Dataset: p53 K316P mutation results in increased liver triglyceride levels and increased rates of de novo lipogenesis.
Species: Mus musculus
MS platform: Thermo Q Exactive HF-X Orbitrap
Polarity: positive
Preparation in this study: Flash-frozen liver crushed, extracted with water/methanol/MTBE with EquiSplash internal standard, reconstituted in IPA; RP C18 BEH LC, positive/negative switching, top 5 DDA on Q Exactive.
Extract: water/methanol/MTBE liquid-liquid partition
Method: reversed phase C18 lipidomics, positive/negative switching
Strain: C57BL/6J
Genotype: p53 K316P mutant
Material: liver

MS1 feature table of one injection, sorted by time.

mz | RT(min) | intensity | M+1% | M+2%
1092.9717 | 16.20 | 2.0e6 | 78 | 46
703.6607 | 16.20 | 1.5e6 | 42 | -
563.5772 | 16.20 | 9.9e5 | - | -
1435.2673 | 16.20 | 8.6e5 | 102 | -
917.7014 | 16.20 | 6.0e5 | - | -
591.6071 | 16.20 | 5.7e5 | - | -
671.6343 | 16.20 | 5.6e5 | - | -
981.8741 | 16.20 | 5.6e5 | - | -
780.5534 | 16.20 | 5.0e5 | - | -
581.5422 | 16.20 | 4.8e5 | - | -
836.5457 | 16.20 | 4.7e5 | - | -
548.4763 | 16.20 | 4.6e5 | - | -
647.6348 | 16.22 | 1.7e7 | 49 | 15
976.9274 | 16.22 | 4.8e6 | 72 | 21
793.6860 | 16.22 | 4.7e6 | 57 | 22
1385.2539 | 16.22 | 2.0e6 | 106 | 53
1075.9444 | 16.22 | 1.3e6 | 78 | -
1411.2677 | 16.22 | 1.2e6 | 92 | -
537.4473 | 16.22 | 1.2e6 | - | -
836.8437 | 16.22 | 8.6e5 | - | -
1049.9281 | 16.24 | 1.8e7 | 80 | 33
1066.9547 | 16.24 | 1.8e7 | 80 | 31
920.9026 | 16.24 | 1.0e7 | 68 | 20
593.5877 | 16.24 | 9.9e6 | 44 | 10
1151.0486 | 16.24 | 4.7e6 | 86 | 36
925.8581 | 16.24 | 4.4e6 | 53 | -
1071.9103 | 16.24 | 4.2e6 | 82 | 37
1137.0334 | 16.24 | 3.8e6 | 81 | 38
950.9120 | 16.24 | 3.1e6 | 52 | -
903.8762 | 16.24 | 1.7e6 | - | -
677.6445 | 16.24 | 1.6e6 | - | -
1914.0411 | 16.24 | 1.4e6 | 125 | -
941.8307 | 16.24 | 1.0e6 | - | -
1119.0053 | 16.24 | 9.6e5 | 79 | -
1005.0007 | 16.24 | 9.0e5 | - | -
1087.8801 | 16.24 | 7.8e5 | - | -
283.2635 | 16.24 | 5.5e5 | - | -
1204.8596 | 16.24 | 4.7e5 | - | -
621.6188 | 16.26 | 1.3e7 | 46 | 11
1914.5435 | 16.26 | 1.5e6 | 122 | -
1090.9537 | 16.26 | 1.1e6 | 68 | -
1119.0656 | 16.26 | 8.8e5 | 84 | -
1272.0941 | 16.26 | 7.9e5 | - | -
886.6170 | 16.26 | 7.6e5 | - | -
816.7058 | 16.26 | 5.3e5 | - | -
566.6240 | 16.26 | 4.5e5 | - | -
894.8877 | 16.29 | 3.2e6 | 57 | -
899.8413 | 16.29 | 1.3e6 | - | -
1093.0487 | 16.29 | 1.1e6 | - | -
1245.0737 | 16.29 | 9.4e5 | 96 | -
819.7809 | 16.29 | 8.0e5 | - | -
1217.1194 | 16.29 | 7.1e5 | - | -
876.8784 | 16.31 | 9.6e5 | - | -
1870.5067 | 16.31 | 6.9e5 | 118 | -
743.6903 | 16.31 | 6.8e5 | - | -
1913.5452 | 16.31 | 6.5e5 | - | -
1509.3000 | 16.31 | 6.0e5 | 85 | -
835.6060 | 16.31 | 4.7e5 | - | -
1042.9753 | 16.33 | 3.9e6 | 85 | 35
1068.9958 | 16.33 | 3.1e6 | 82 | 35
1191.1016 | 16.33 | 1.5e6 | 77 | 47
1271.0900 | 16.33 | 7.1e5 | - | -
455.3883 | 16.33 | 4.0e5 | - | -
1016.9594 | 16.36 | 1.0e7 | 73 | 29
1095.0066 | 16.36 | 4.9e6 | 81 | -
1021.9133 | 16.36 | 9.4e5 | 73 | -
798.7435 | 16.36 | 8.0e5 | - | -
771.7224 | 16.36 | 5.6e5 | - | -
1241.1364 | 16.36 | 5.2e5 | - | -
717.6766 | 16.38 | 2.8e6 | 61 | 24
1483.2805 | 16.38 | 1.0e6 | 72 | -
1145.0198 | 16.38 | 8.5e5 | 83 | -
661.6499 | 16.38 | 7.8e5 | 50 | -
1215.1195 | 16.38 | 6.3e5 | - | -
990.9434 | 16.41 | 1.5e7 | 69 | 25
1261.1737 | 16.41 | 4.1e6 | 93 | -
691.6601 | 16.41 | 3.4e6 | 52 | -
1277.1680 | 16.41 | 1.9e6 | 98 | 55
1226.1349 | 16.41 | 1.4e6 | 104 | -
995.8985 | 16.41 | 1.3e6 | 65 | -
607.6029 | 16.41 | 1.1e6 | 50 | -
934.9231 | 16.41 | 9.8e5 | 68 | -
1243.1593 | 16.41 | 5.7e5 | 99 | -
964.9276 | 16.43 | 5.4e6 | 75 | 25
329.1676 | 16.43 | 1.4e6 | - | -
1171.0372 | 16.43 | 1.4e6 | 71 | 36
1121.0216 | 16.46 | 1.8e6 | 75 | -
1283.0896 | 16.46 | 1.6e6 | - | -
635.6339 | 16.46 | 1.2e6 | 49 | -
1321.1054 | 16.46 | 7.5e5 | 97 | -
969.8725 | 16.46 | 5.1e5 | - | -
341.3976 | 16.46 | 5.1e5 | - | -
1212.8789 | 16.46 | 4.7e5 | - | -
826.7760 | 16.46 | 4.1e5 | - | -
673.6499 | 16.48 | 3.1e6 | 47 | -
1000.9654 | 16.48 | 1.6e6 | 79 | -
1295.0917 | 16.48 | 1.5e6 | 117 | 47
1387.2677 | 16.48 | 1.2e6 | 78 | 46
916.9069 | 16.48 | 5.9e5 | - | -
1124.8270 | 16.48 | 5.7e5 | - | -
1457.3551 | 16.48 | 5.5e5 | - | -
816.7060 | 16.48 | 4.6e5 | - | -
663.3367 | 16.48 | 4.6e5 | - | -
1083.0065 | 16.50 | 2.0e6 | 91 | -
296.2951 | 16.50 | 1.7e6 | - | -
339.3455 | 16.50 | 1.4e6 | - | -
701.6818 | 16.50 | 1.2e6 | 55 | -
890.8905 | 16.50 | 9.3e5 | 58 | -
411.3475 | 16.50 | 8.0e5 | - | -
783.7259 | 16.50 | 6.0e5 | - | -
863.7901 | 16.50 | 5.0e5 | - | -
556.4427 | 16.50 | 4.9e5 | - | -
457.0715 | 16.50 | 4.9e5 | - | -
1246.1623 | 16.53 | 2.9e7 | 95 | 46
1268.1407 | 16.53 | 8.1e6 | 115 | 59
1284.1179 | 16.53 | 7.3e6 | 99 | 60
240.2324 | 16.53 | 3.6e6 | 21 | -
1798.2295 | 16.53 | 2.5e6 | - | -
1056.9912 | 16.53 | 1.8e6 | 70 | -
979.9010 | 16.53 | 1.4e6 | 59 | -
1030.9743 | 16.53 | 1.3e6 | 65 | -
1091.0143 | 16.53 | 1.2e6 | - | -
1803.6442 | 16.53 | 1.2e6 | 125 | -
1090.0071 | 16.53 | 1.1e6 | - | -
1413.2875 | 16.53 | 9.6e5 | 113 | 53
371.3273 | 16.53 | 8.9e5 | - | -
817.7582 | 16.53 | 8.8e5 | - | -
1164.0841 | 16.53 | 8.7e5 | - | -
892.8346 | 16.53 | 7.6e5 | - | -
972.8948 | 16.53 | 6.6e5 | - | -
891.8281 | 16.53 | 6.3e5 | - | -
876.6641 | 16.53 | 6.2e5 | - | -
809.7433 | 16.53 | 5.7e5 | - | -
1821.2160 | 16.53 | 5.7e5 | - | -
917.8423 | 16.53 | 5.2e5 | - | -
947.8821 | 16.53 | 4.8e5 | - | -
816.6416 | 16.53 | 4.8e5 | - | -
767.6960 | 16.53 | 4.5e5 | - | -
806.7239 | 16.53 | 4.1e5 | - | -
647.6344 | 16.55 | 8.2e6 | 46 | -
974.9498 | 16.55 | 4.6e6 | 77 | 28
1109.0222 | 16.55 | 2.2e6 | 86 | 41
1201.8679 | 16.55 | 1.6e6 | - | -
1299.1212 | 16.55 | 1.0e6 | 78 | -
1950.5517 | 16.55 | 7.7e5 | 172 | -
957.9229 | 16.55 | 7.6e5 | - | -
327.2532 | 16.55 | 5.0e5 | - | -
751.5639 | 16.55 | 4.9e5 | - | -
887.6210 | 16.55 | 4.7e5 | - | -
860.6681 | 16.55 | 4.4e5 | - | -
619.3106 | 16.55 | 4.3e5 | - | -
675.6656 | 16.57 | 3.9e6 | 53 | -
1090.9545 | 16.57 | 2.2e6 | 73 | -
1064.9395 | 16.57 | 1.2e6 | 82 | -
1273.1049 | 16.57 | 8.8e5 | 106 | -
1175.0518 | 16.57 | 7.1e5 | - | -
864.8756 | 16.57 | 6.5e5 | - | -
837.7743 | 16.57 | 4.9e5 | - | -
948.9341 | 16.60 | 4.1e6 | 69 | 21
1004.9579 | 16.60 | 1.2e6 | 78 | -
978.9426 | 16.60 | 1.1e6 | 59 | -
1165.0673 | 16.60 | 8.1e5 | - | -
1036.7736 | 16.60 | 6.0e5 | - | -
1135.0348 | 16.60 | 5.4e5 | - | -
621.6190 | 16.62 | 3.8e6 | 45 | -
1094.9853 | 16.62 | 3.4e6 | 76 | -
1077.9592 | 16.62 | 3.0e6 | 92 | 34
1147.0374 | 16.62 | 1.7e6 | 71 | -
953.8873 | 16.62 | 1.7e6 | 68 | -
1099.9413 | 16.62 | 8.6e5 | - | -
1179.0771 | 16.62 | 8.5e5 | 80 | -
1247.0903 | 16.62 | 8.3e5 | 100 | -
1573.4206 | 16.62 | 7.4e5 | 127 | 91
1907.5167 | 16.62 | 7.1e5 | 142 | -
1907.0145 | 16.62 | 6.9e5 | 146 | -
1177.0621 | 16.62 | 4.6e5 | - | -
662.6170 | 16.62 | 4.4e5 | - | -
1092.9665 | 16.65 | 1.4e6 | 78 | -
793.6862 | 16.67 | 8.4e6 | 63 | 18
649.6500 | 16.67 | 3.8e6 | 55 | 13
922.9190 | 16.67 | 1.2e6 | 68 | -
771.7226 | 16.67 | 9.3e5 | - | -
1087.8821 | 16.67 | 7.2e5 | - | -
677.6780 | 16.67 | 6.3e5 | - | -
904.9057 | 16.67 | 5.2e5 | - | -
780.7084 | 16.67 | 4.0e5 | - | -
1066.9542 | 16.69 | 1.6e7 | 79 | 33
758.5700 | 16.69 | 7.4e6 | 41 | -
1049.9277 | 16.69 | 6.9e6 | 85 | 35
1151.0487 | 16.69 | 5.1e6 | 86 | 37
1044.9906 | 16.69 | 3.7e6 | 73 | 28
1071.9103 | 16.69 | 3.6e6 | 85 | 36
1137.0330 | 16.69 | 3.3e6 | 94 | 48
944.8625 | 16.69 | 1.7e6 | - | -
537.4467 | 16.69 | 1.5e6 | 40 | -
383.3160 | 16.69 | 1.1e6 | - | -
946.8763 | 16.69 | 7.4e5 | - | -
953.8363 | 16.69 | 6.2e5 | - | -
945.7767 | 16.69 | 6.2e5 | - | -
929.7568 | 16.69 | 6.1e5 | - | -
859.7643 | 16.69 | 6.1e5 | - | -
1426.3910 | 16.69 | 6.1e5 | - | -
935.8835 | 16.69 | 5.4e5 | - | -
869.7445 | 16.69 | 5.4e5 | - | -
983.8851 | 16.69 | 5.4e5 | - | -
1219.1337 | 16.69 | 5.1e5 | - | -
885.7846 | 16.69 | 5.0e5 | - | -
832.5860 | 16.69 | 5.0e5 | - | -
591.5354 | 16.69 | 4.6e5 | - | -
861.7745 | 16.69 | 4.5e5 | - | -
619.5283 | 16.69 | 4.3e5 | - | -
1097.0230 | 16.71 | 1.1e7 | 87 | 31
1071.0072 | 16.71 | 7.5e6 | 79 | 29
797.7400 | 16.71 | 2.3e6 | 52 | -
799.7534 | 16.71 | 1.7e6 | 47 | -
1101.9790 | 16.71 | 7.8e5 | 82 | -
1075.9562 | 16.71 | 6.3e5 | 71 | -
886.7877 | 16.71 | 6.2e5 | - | -
927.7419 | 16.71 | 5.8e5 | - | -
548.4761 | 16.71 | 4.6e5 | - | -
589.5196 | 16.71 | 4.1e5 | - | -
826.7742 | 16.74 | 1.3e6 | 43 | -
773.7387 | 16.74 | 8.4e5 | - | -
745.7080 | 16.74 | 5.6e5 | - | -
1123.0379 | 16.76 | 9.4e6 | 79 | 36
1127.9926 | 16.76 | 5.9e5 | 101 | -
832.6363 | 16.76 | 5.0e5 | - | -
635.6335 | 16.76 | 5.0e5 | - | -
1018.9743 | 16.79 | 2.9e6 | 81 | 29
1173.0542 | 16.79 | 1.2e6 | 85 | -
962.9557 | 16.79 | 4.2e5 | - | -
719.6912 | 16.81 | 6.1e5 | 71 | -
992.9591 | 16.83 | 2.0e6 | 65 | -
1199.0694 | 16.83 | 5.9e5 | 73 | -
1614.4586 | 16.83 | 4.4e5 | - | -
1329.2363 | 16.86 | 3.2e6 | 96 | -
1345.2318 | 16.86 | 1.7e6 | 102 | 66
1294.1976 | 16.86 | 1.1e6 | 100 | 54
1807.6653 | 16.86 | 7.2e5 | - | -
701.6818 | 16.86 | 6.6e5 | 63 | -
1059.0070 | 16.88 | 1.3e6 | 77 | -
1944.5254 | 16.88 | 6.7e5 | 109 | 104
1111.0383 | 16.91 | 4.2e6 | 80 | 33
813.7696 | 16.91 | 7.7e5 | - | -
1945.0266 | 16.91 | 6.6e5 | 103 | 91
812.7583 | 16.91 | 6.1e5 | - | -
1301.1377 | 16.91 | 4.2e5 | 91 | -
1085.0224 | 16.93 | 3.3e6 | 73 | 30
675.6651 | 16.93 | 1.5e6 | - | -
1002.9804 | 16.93 | 1.1e6 | 80 | -
1806.6625 | 16.93 | 1.0e6 | - | -
1275.1219 | 16.93 | 7.1e5 | 84 | -
512.4168 | 16.93 | 4.3e5 | - | -
311.2947 | 16.93 | 4.1e5 | - | -
839.7885 | 16.95 | 5.2e5 | - | -
1088.8031 | 16.95 | 5.1e5 | - | -
1336.2006 | 16.98 | 7.0e6 | 128 | 60
1092.9700 | 16.98 | 2.6e6 | 87 | -
1149.0530 | 16.98 | 1.9e6 | 84 | -
1075.9442 | 16.98 | 8.5e5 | 77 | -
1163.0585 | 16.98 | 7.5e5 | - | -
891.8260 | 16.98 | 7.4e5 | 80 | -
782.7242 | 16.98 | 7.0e5 | - | -
1032.9907 | 16.98 | 6.4e5 | - | -
703.6967 | 16.98 | 6.1e5 | - | -
1218.8468 | 16.98 | 5.6e5 | - | -
918.8493 | 16.98 | 5.3e5 | - | -
327.2532 | 16.98 | 5.2e5 | - | -
817.7595 | 16.98 | 5.2e5 | - | -
1114.8287 | 16.98 | 5.1e5 | - | -
1405.1973 | 16.98 | 4.7e5 | - | -
493.4256 | 16.98 | 4.5e5 | - | -
383.3310 | 16.98 | 4.4e5 | - | -
1314.2259 | 17.00 | 2.0e7 | 108 | 56
1151.0500 | 17.00 | 1.1e7 | 81 | 36
1049.9279 | 17.00 | 1.1e7 | 74 | 31
1137.0338 | 17.00 | 8.0e6 | 85 | 36
1352.1816 | 17.00 | 5.9e6 | 115 | 65
793.6860 | 17.00 | 5.7e6 | 67 | 18
537.4473 | 17.00 | 1.5e6 | - | -
976.9657 | 17.00 | 1.3e6 | 69 | -
1071.9085 | 17.00 | 1.2e6 | 78 | -
649.6510 | 17.00 | 1.2e6 | 55 | -
682.5989 | 17.00 | 9.3e5 | - | -
1158.0736 | 17.00 | 9.1e5 | 85 | -
1164.0801 | 17.00 | 8.6e5 | - | -
953.8861 | 17.00 | 6.9e5 | - | -
565.5692 | 17.00 | 6.8e5 | - | -
749.6953 | 17.00 | 6.6e5 | - | -
885.8239 | 17.00 | 6.5e5 | - | -
1395.1745 | 17.00 | 6.4e5 | - | -
1827.2673 | 17.00 | 6.4e5 | - | -
1232.1483 | 17.00 | 6.1e5 | 117 | -
1021.9466 | 17.00 | 5.5e5 | - | -
427.3903 | 17.00 | 4.8e5 | - | -
704.6960 | 17.00 | 4.5e5 | - | -
1006.9760 | 17.00 | 4.5e5 | - | -
814.6276 | 17.00 | 4.3e5 | - | -
365.1059 | 17.03 | 2.6e6 | 16 | -
1500.4084 | 17.03 | 5.9e5 | 92 | -
1194.9037 | 17.03 | 5.2e5 | - | -
1140.8220 | 17.03 | 4.7e5 | - | -
1800.2369 | 17.05 | 1.5e6 | 46 | -
1175.0682 | 17.05 | 1.2e6 | 80 | -
1820.2121 | 17.05 | 5.4e5 | - | -
1136.8634 | 17.05 | 4.6e5 | - | -
765.5272 | 17.05 | 4.2e5 | - | -
338.3420 | 17.07 | 5.7e6 | - | -
677.6822 | 17.07 | 8.8e5 | - | -
678.6837 | 17.07 | 6.2e5 | - | -
469.4042 | 17.07 | 5.2e5 | - | -
321.3155 | 17.07 | 5.2e5 | - | -
780.5532 | 17.07 | 4.3e5 | - | -
799.7547 | 17.09 | 2.7e6 | 55 | -
1094.9859 | 17.09 | 2.6e6 | 73 | 36
1077.9616 | 17.09 | 1.3e6 | 87 | -
1871.7071 | 17.09 | 8.5e5 | - | -
1180.0857 | 17.09 | 7.2e5 | - | -
269.2672 | 17.09 | 5.4e5 | - | -
1826.2620 | 17.09 | 5.0e5 | - | -
455.3883 | 17.09 | 4.5e5 | - | -
1125.0542 | 17.12 | 2.1e7 | 83 | 34
1073.0225 | 17.12 | 6.6e6 | 84 | 33
825.7715 | 17.12 | 4.6e6 | 54 | -
827.7847 | 17.12 | 3.2e6 | 47 | 18
1130.0099 | 17.12 | 1.5e6 | 78 | -
773.7391 | 17.12 | 9.7e5 | 55 | -
1544.4490 | 17.12 | 5.8e5 | - | -
1166.0719 | 17.12 | 5.8e5 | - | -
1209.1482 | 17.12 | 5.4e5 | 98 | -
1195.1353 | 17.12 | 4.9e5 | - | -
1145.9833 | 17.12 | 4.6e5 | - | -
1119.9691 | 17.12 | 4.2e5 | - | -
1099.0384 | 17.14 | 1.6e7 | 79 | 30
1799.2334 | 17.14 | 2.5e6 | - | -
801.7692 | 17.14 | 1.7e6 | 54 | -
1103.9931 | 17.14 | 1.3e6 | 62 | 30
1183.1346 | 17.14 | 5.8e5 | 63 | -
806.7240 | 17.14 | 4.2e5 | - | -
1151.0693 | 17.16 | 5.5e6 | 87 | 35
1872.7106 | 17.16 | 1.1e6 | 74 | 48
854.8053 | 17.16 | 7.3e5 | - | -
818.7243 | 17.16 | 4.2e5 | - | -
1047.0064 | 17.19 | 1.2e6 | 76 | 37
1201.0846 | 17.19 | 6.9e5 | 95 | -
1982.0321 | 17.19 | 5.6e5 | 86 | -
1982.5336 | 17.19 | 5.5e5 | - | -
1177.0839 | 17.24 | 1.2e6 | 79 | -
1020.9905 | 17.24 | 7.8e5 | 78 | -
1080.9691 | 17.24 | 4.6e5 | - | -
1581.4594 | 17.26 | 5.5e5 | - | -
1113.0532 | 17.31 | 2.7e6 | 83 | 33
813.7702 | 17.31 | 1.1e6 | 49 | -
1087.0373 | 17.33 | 2.6e6 | 81 | 27
1139.0694 | 17.33 | 2.5e6 | 83 | 31
1433.3558 | 17.33 | 1.9e6 | 105 | 59
1574.4311 | 17.33 | 6.7e5 | - | -
839.7878 | 17.33 | 6.0e5 | - | -
1203.0958 | 17.33 | 4.8e5 | 80 | -
1397.2983 | 17.35 | 9.5e5 | 94 | -
1618.4665 | 17.40 | 5.4e5 | 71 | -
1525.4183 | 17.42 | 7.5e5 | 133 | 83
1179.0825 | 17.47 | 1.1e6 | 85 | 37
1094.9857 | 17.49 | 3.8e6 | 81 | 36
1077.9588 | 17.49 | 1.1e6 | 78 | 33
1166.0769 | 17.49 | 6.7e5 | 50 | -
1404.2627 | 17.51 | 1.2e6 | 110 | 63
1399.3146 | 17.54 | 2.0e7 | 109 | 61
1127.0695 | 17.56 | 4.4e6 | 77 | 36
1420.2436 | 17.56 | 4.3e6 | 102 | 67
1382.2880 | 17.56 | 1.6e6 | 121 | 67
1153.0853 | 17.56 | 1.5e6 | 71 | 36
827.7859 | 17.56 | 1.4e6 | 57 | -
1132.0247 | 17.56 | 8.5e5 | 71 | 32
1101.0535 | 17.58 | 1.3e6 | 74 | 32
761.6066 | 17.58 | 6.3e5 | - | -
1147.9986 | 17.61 | 6.7e5 | 83 | 43
365.2781 | 17.63 | 7.2e5 | 28 | -
877.7263 | 17.77 | 3.0e7 | 62 | -
896.7705 | 17.77 | 2.9e7 | 59 | -
786.6013 | 17.77 | 2.7e7 | 44 | 29
922.7849 | 17.77 | 2.2e7 | 56 | -
870.7555 | 17.77 | 2.0e7 | 57 | -
895.7150 | 17.77 | 1.9e7 | 56 | -
784.5845 | 17.77 | 1.9e7 | - | -
810.6010 | 17.77 | 1.9e7 | 48 | -
848.7704 | 17.77 | 1.9e7 | 61 | -
920.7710 | 17.77 | 1.7e7 | 63 | -
903.7415 | 17.77 | 1.7e7 | 57 | -
905.7568 | 17.77 | 1.7e7 | 54 | -
806.5703 | 17.77 | 1.6e7 | 57 | -
924.8005 | 17.77 | 1.6e7 | 50 | -
893.7003 | 17.77 | 1.6e7 | 60 | -
846.7553 | 17.77 | 1.5e7 | 54 | -
808.5848 | 17.77 | 1.4e7 | - | -
573.4887 | 17.77 | 1.2e7 | 35 | -
627.5354 | 17.77 | 1.1e7 | 50 | -
901.7261 | 17.77 | 1.1e7 | 58 | -
926.8156 | 17.77 | 1.0e7 | 70 | -
780.5525 | 17.77 | 1.0e7 | - | -
